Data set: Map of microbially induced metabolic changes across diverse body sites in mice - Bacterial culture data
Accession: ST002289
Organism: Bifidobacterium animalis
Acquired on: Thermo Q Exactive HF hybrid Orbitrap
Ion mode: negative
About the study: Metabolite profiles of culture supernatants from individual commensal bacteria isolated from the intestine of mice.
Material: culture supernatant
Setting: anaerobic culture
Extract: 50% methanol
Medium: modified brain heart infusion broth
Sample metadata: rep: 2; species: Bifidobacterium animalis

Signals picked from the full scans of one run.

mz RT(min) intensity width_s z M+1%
420.248 0.49 6.5e5 2 1 23
136.891 0.57 2.3e5 13 - -
99.925 0.58 9.2e5 5 - -
134.894 0.58 7.5e5 13 - -
190.927 0.58 2.7e5 4 1 2
146.923 0.58 2.4e5 3 1 2
183.933 0.58 2.4e5 4 1 3
128.035 0.58 2.1e5 5 1 4
146.938 0.58 2.0e5 5 - -
500.782 0.58 1.2e5 3 - -
89.024 0.59 8.0e5 5 1 2
112.985 0.59 6.7e5 5 1 2
91.003 0.59 2.9e5 5 1 2
83.025 0.59 1.4e5 5 - -
130.943 0.64 2.1e5 8 - -
144.045 0.65 3.0e5 4 1 8
121.029 0.67 1.0e6 4 1 8
150.055 0.68 1.3e5 3 1 6
112.985 0.69 5.6e5 4 1 2
183.933 0.69 2.6e5 3 - -
128.035 0.69 1.6e5 4 - -
83.025 0.69 1.6e5 3 - -
197.807 0.70 9.5e5 10 1 2
195.810 0.70 7.7e5 10 1 2
312.835 0.70 2.7e5 8 1 1
136.040 0.70 1.4e5 3 - -
140.035 0.70 1.4e5 3 - -
122.024 0.70 1.2e5 2 - -
105.960 0.71 2.1e6 3 - -
90.009 0.71 1.1e6 3 1 4
298.941 0.71 1.0e6 3 1 3
118.004 0.71 4.9e5 3 - -
125.928 0.71 1.8e5 3 - -
121.981 0.71 1.5e5 4 - -
200.858 0.73 8.7e5 4 - -
234.819 0.73 4.7e5 4 - -
244.847 0.73 2.8e5 4 - -
201.858 0.73 2.0e5 4 1 3
236.816 0.73 1.5e5 4 - -
105.989 0.74 1.9e6 3 - -
